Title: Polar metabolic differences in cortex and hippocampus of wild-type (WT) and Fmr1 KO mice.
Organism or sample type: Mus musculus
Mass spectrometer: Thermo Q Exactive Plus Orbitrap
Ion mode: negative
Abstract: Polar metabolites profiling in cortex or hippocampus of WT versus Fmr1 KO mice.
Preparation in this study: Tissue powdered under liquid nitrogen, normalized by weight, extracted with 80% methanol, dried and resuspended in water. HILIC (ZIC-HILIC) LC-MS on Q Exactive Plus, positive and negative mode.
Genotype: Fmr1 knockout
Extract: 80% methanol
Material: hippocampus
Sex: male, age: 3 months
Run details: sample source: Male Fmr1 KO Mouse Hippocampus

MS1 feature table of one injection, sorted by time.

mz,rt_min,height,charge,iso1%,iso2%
330.081,7.70,3.4e4,-,-,-
215.032,7.72,5.9e4,-,-,-
213.143,7.72,3.8e4,-,-,-
325.095,7.72,3.7e4,-,-,-
400.080,7.73,6.8e4,1,21,-
255.822,7.75,1.3e5,-,-,-
259.816,7.75,4.7e4,-,-,-
257.819,7.77,1.4e5,-,-,-
286.912,7.77,9.3e4,-,-,-
192.988,7.77,5.2e4,-,-,-
288.909,7.77,4.4e4,-,-,-
219.845,7.77,4.0e4,-,-,-
209.934,7.77,3.5e4,-,-,-
208.934,7.80,3.1e5,-,-,-
210.931,7.80,1.4e5,-,-,-
788.091,7.80,3.8e4,-,-,-
332.057,7.80,3.3e4,-,-,-
145.013,7.82,3.3e5,-,-,-
179.055,7.82,1.7e5,-,-,-
363.023,7.83,5.9e4,-,-,-
115.075,7.85,2.6e5,-,-,-
80.915,7.85,1.9e5,-,-,-
230.067,7.85,1.6e5,-,-,-
170.832,7.85,1.2e5,-,-,-
94.924,7.85,1.1e5,-,-,-
285.046,7.85,8.6e4,-,-,-
380.093,7.85,8.4e4,-,-,-
246.057,7.85,7.5e4,-,-,-
172.829,7.85,7.2e4,-,-,-
259.094,7.85,5.6e4,-,-,-
255.032,7.85,5.0e4,-,-,-
381.085,7.85,4.8e4,-,-,-
188.067,7.85,3.4e4,-,-,-
263.041,7.85,3.2e4,-,-,-
228.965,7.85,3.2e4,-,-,-
166.043,7.85,3.1e4,-,-,-
497.168,7.85,3.1e4,-,-,-
366.057,7.85,1.0e5,1,16,35
371.137,7.85,6.8e4,1,13,-
686.100,7.85,5.0e4,-,-,-
312.908,7.85,3.0e4,-,-,-
118.050,7.87,3.2e5,-,-,-
78.958,7.87,2.5e5,-,-,-
348.087,7.87,2.4e5,1,15,7
116.070,7.87,2.3e5,-,-,-
92.927,7.87,1.5e5,-,-,-
168.835,7.87,7.7e4,-,-,-
171.077,7.87,6.6e4,-,-,-
157.036,7.87,5.8e4,-,-,-
273.121,7.87,4.8e4,-,-,-
227.067,7.87,4.2e4,-,-,-
308.072,7.87,3.2e4,-,-,-
326.065,7.87,1.3e5,1,13,29
498.164,7.87,9.9e4,1,19,-
565.202,7.87,9.7e4,1,20,-
421.029,7.87,5.2e4,1,30,-
428.146,7.87,4.1e4,-,-,-
490.050,7.87,4.0e4,-,-,-
248.054,7.87,3.3e4,-,-,-
355.105,7.87,3.1e4,-,-,-
128.034,7.89,1.8e5,-,-,-
227.005,7.89,7.3e4,-,-,-
248.071,7.89,5.5e4,-,-,-
152.871,7.89,4.4e4,-,-,-
247.040,7.89,3.9e4,-,-,-
211.083,7.89,3.3e4,-,-,-
71.012,7.92,3.3e5,-,-,-
229.996,7.92,2.8e5,1,21,-
96.968,7.92,2.5e5,-,-,-
429.142,7.92,1.3e5,1,21,-
767.112,7.92,9.8e4,-,-,-
331.555,7.92,9.6e4,-,-,-
412.072,7.92,8.2e4,-,-,-
383.551,7.92,5.4e4,-,-,-
190.050,7.92,4.8e4,-,-,-
420.082,7.92,4.5e4,-,-,-
209.066,7.92,4.0e4,-,-,-
315.023,7.92,3.3e4,-,-,-
130.013,7.92,3.3e4,-,-,-
239.077,7.94,3.0e5,-,-,-
170.045,7.94,2.5e5,-,-,-
190.035,7.94,2.0e5,-,-,-
617.205,7.94,1.4e5,1,31,-
119.034,7.94,1.3e5,-,-,-
132.056,7.94,1.1e5,-,-,-
107.035,7.94,1.1e5,-,-,-
83.024,7.94,7.0e4,-,-,-
245.078,7.94,6.4e4,-,-,-
245.007,7.94,5.3e4,-,-,-
175.012,7.94,4.7e4,-,-,-
380.104,7.94,4.4e4,-,-,-
661.118,7.94,3.9e4,-,-,-
555.173,7.94,3.5e4,-,-,-
148.051,7.94,3.5e4,-,-,-
133.051,7.94,3.5e4,-,-,-
625.191,7.94,3.2e4,1,50,-
556.169,7.95,1.5e5,1,20,-
288.120,7.95,7.1e4,-,-,-
343.051,7.95,5.4e4,-,-,-
549.175,7.95,4.1e4,-,-,-
